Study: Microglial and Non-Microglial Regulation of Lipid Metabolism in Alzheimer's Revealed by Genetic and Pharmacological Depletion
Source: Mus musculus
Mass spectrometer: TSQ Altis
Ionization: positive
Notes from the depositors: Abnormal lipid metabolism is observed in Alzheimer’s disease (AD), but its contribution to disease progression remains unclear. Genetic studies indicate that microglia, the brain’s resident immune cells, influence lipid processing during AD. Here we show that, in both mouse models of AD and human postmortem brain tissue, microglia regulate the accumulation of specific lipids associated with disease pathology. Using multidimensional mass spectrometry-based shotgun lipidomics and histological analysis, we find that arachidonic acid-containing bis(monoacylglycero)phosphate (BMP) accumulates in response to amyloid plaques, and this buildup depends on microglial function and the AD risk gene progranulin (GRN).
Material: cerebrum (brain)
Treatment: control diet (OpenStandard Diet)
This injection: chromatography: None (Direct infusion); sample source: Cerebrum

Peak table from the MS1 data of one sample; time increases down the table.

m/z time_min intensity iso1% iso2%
937.6 0.30 2.7e5 - -
676.0 0.30 2.6e5 - -
600.3 0.30 2.6e5 - -
962.4 0.30 2.6e5 - -
928.9 0.30 2.4e5 - -
922.2 0.30 2.1e5 - -
539.1 0.32 4.1e5 - -
940.3 0.32 2.5e5 - -
892.9 0.32 2.4e5 - -
871.3 0.33 5.7e5 - -
987.5 0.33 2.9e5 80 -
977.0 0.33 2.4e5 - -
625.5 0.33 2.3e5 - -
561.5 0.35 4.4e5 - -
949.5 0.35 3.6e5 - -
901.1 0.35 3.2e5 - -
892.3 0.35 2.8e5 - -
908.3 0.35 2.2e5 - -
897.7 0.37 1.2e6 - -
896.6 0.37 1.0e6 - -
844.4 0.37 3.6e5 - -
887.1 0.37 2.6e5 - -
827.2 0.37 2.6e5 - -
515.5 0.37 2.4e5 - -
647.8 0.37 2.3e5 - -
919.1 0.37 2.1e5 - -
698.5 0.38 6.2e5 - -
697.5 0.38 4.8e5 - -
985.1 0.38 2.3e5 - -
910.9 0.38 2.3e5 - -
982.1 0.38 2.1e5 - -
599.4 0.40 7.3e5 - -
721.5 0.40 3.4e5 - -
543.4 0.40 3.1e5 - -
934.6 0.40 2.8e5 - -
975.1 0.40 2.7e5 - -
982.9 0.40 2.2e5 - -
668.3 0.42 3.9e5 - -
553.4 0.42 2.8e5 - -
968.2 0.42 2.2e5 - -
852.3 0.42 2.2e5 - -
964.1 0.42 2.1e5 - -
991.2 0.42 2.1e5 - -
777.7 0.43 6.9e5 - -
639.1 0.43 4.3e5 - -
855.5 0.43 4.0e5 - -
969.2 0.43 3.0e5 - -
515.3 0.43 2.9e5 - -
651.8 0.43 2.7e5 - -
974.1 0.43 2.5e5 - -
875.0 0.43 2.1e5 - -
873.6 0.45 4.8e5 - -
823.6 0.45 4.1e5 - -
710.9 0.45 3.9e5 - -
938.5 0.45 3.5e5 - -
868.2 0.45 2.9e5 - -
707.1 0.45 2.8e5 - -
883.8 0.47 5.7e5 - -
551.5 0.47 4.9e5 - -
885.9 0.47 4.2e5 - -
977.6 0.47 3.5e5 - -
857.3 0.47 3.5e5 - -
900.4 0.47 3.4e5 - -
987.0 0.47 3.0e5 - -
712.5 0.47 3.0e5 - -
946.0 0.47 2.9e5 - -
946.9 0.47 2.9e5 - -
866.2 0.47 2.8e5 - -
596.8 0.47 2.7e5 - -
910.1 0.47 2.7e5 - -
907.8 0.47 2.7e5 - -
920.7 0.47 2.5e5 - -
995.4 0.47 2.3e5 - -
565.5 0.48 4.8e5 - -
749.8 0.48 3.9e5 - -
689.8 0.48 3.2e5 - -
685.7 0.48 3.1e5 - -
935.6 0.48 3.0e5 78 -
995.8 0.48 2.8e5 - -
982.5 0.48 2.7e5 - -
904.1 0.48 2.7e5 - -
963.6 0.48 2.7e5 - -
668.6 0.48 2.5e5 - -
966.6 0.48 2.3e5 - -
965.4 0.48 2.3e5 - -
591.7 0.48 2.1e5 - -
589.5 0.50 3.8e5 - -
994.0 0.50 3.1e5 - -
749.0 0.50 3.0e5 - -
827.0 0.50 2.5e5 - -
919.2 0.50 2.2e5 - -
559.4 0.53 8.6e5 - -
875.4 0.53 3.8e5 79 -
730.2 0.53 3.7e5 - -
926.3 0.53 2.3e5 - -
848.1 0.55 5.0e5 - -
937.1 0.55 4.3e5 - -
881.7 0.55 3.5e5 - -
674.8 0.55 2.8e5 - -
942.5 0.55 2.7e5 - -
712.0 0.55 2.7e5 - -
612.0 0.55 2.3e5 - -
949.9 0.55 2.1e5 - -
926.9 0.57 2.8e5 - -
578.4 0.58 4.6e5 - -
957.8 0.58 3.4e5 - -
916.1 0.58 3.4e5 - -
992.9 0.58 3.1e5 - -
918.7 0.58 2.7e5 - -
884.2 0.58 2.5e5 - -
909.4 0.58 2.5e5 - -
933.6 0.58 2.4e5 - -
858.4 0.60 3.0e5 - -
860.2 0.60 2.8e5 77 -
523.2 0.60 2.7e5 - -
853.1 0.60 2.7e5 - -
949.6 0.60 2.5e5 - -
851.2 0.62 3.0e5 - -
998.3 0.62 2.9e5 - -
876.9 0.62 2.3e5 - -
727.6 0.63 9.2e5 - -
726.6 0.63 8.6e5 - -
731.6 0.63 4.9e5 - -
729.2 0.63 3.6e5 - -
935.7 0.63 2.7e5 - -
944.6 0.63 2.6e5 - -
980.0 0.63 2.5e5 - -
888.4 0.63 2.4e5 - -
948.4 0.63 2.4e5 - -
702.0 0.63 2.3e5 - -
505.3 0.65 4.1e5 - -
897.6 0.65 3.8e5 - -
986.8 0.65 2.4e5 - -
922.2 0.65 2.4e5 - -
968.3 0.65 2.3e5 - -
856.9 0.67 3.3e5 - -
864.4 0.67 3.2e5 - -
901.9 0.67 3.1e5 - -
988.5 0.67 3.0e5 - -
837.3 0.67 3.0e5 - -
917.5 0.67 2.6e5 - -
966.9 0.67 2.5e5 - -
973.0 0.67 2.1e5 - -
664.0 0.67 2.1e5 - -
932.2 0.67 2.0e5 - -
749.8 0.68 3.3e5 - -
975.6 0.68 2.9e5 84 -
962.8 0.68 2.5e5 - -
943.3 0.68 2.5e5 - -
649.5 0.68 2.3e5 - -
959.8 0.68 2.3e5 - -
553.1 0.68 2.2e5 - -
621.6 0.68 2.2e5 - -
587.5 0.70 8.2e5 - -
643.9 0.70 2.3e5 - -
948.9 0.70 2.2e5 - -
777.5 0.72 6.5e5 - -
629.3 0.72 3.8e5 - -
912.8 0.73 5.7e5 - -
597.2 0.73 3.8e5 - -
955.3 0.73 3.1e5 - -
997.6 0.73 2.8e5 - -
924.1 0.73 2.3e5 - -
591.2 0.73 2.0e5 - -
874.9 0.75 4.6e5 - -
638.9 0.75 3.8e5 - -
639.7 0.75 3.6e5 63 -
641.4 0.75 2.8e5 57 -
981.8 0.75 2.8e5 - -
960.5 0.75 2.2e5 - -
858.7 0.77 3.6e5 - -
904.9 0.77 3.4e5 - -
821.1 0.77 3.4e5 - -
843.9 0.77 3.1e5 - -
615.8 0.77 3.0e5 - -
609.6 0.77 2.2e5 - -
918.5 0.77 2.2e5 - -
939.5 0.78 5.8e5 - -
703.5 0.78 3.3e5 - -
938.8 0.78 3.2e5 - -
954.1 0.78 2.8e5 - -
865.2 0.78 2.7e5 - -
635.5 0.78 2.5e5 - -
654.0 0.78 2.5e5 - -
557.1 0.78 2.4e5 - -
728.3 0.80 3.7e5 - -
673.9 0.80 3.7e5 - -
930.7 0.80 3.1e5 - -
983.4 0.80 2.9e5 - -
892.6 0.80 2.7e5 - -
957.8 0.80 2.7e5 91 -
677.5 0.80 2.6e5 - -
663.3 0.80 2.4e5 - -
665.5 0.80 2.1e5 - -
880.7 0.82 5.0e5 55 -
673.0 0.82 4.6e5 - -
869.9 0.82 3.5e5 - -
501.2 0.82 3.2e5 - -
882.7 0.82 3.1e5 - -
824.2 0.82 3.0e5 - -
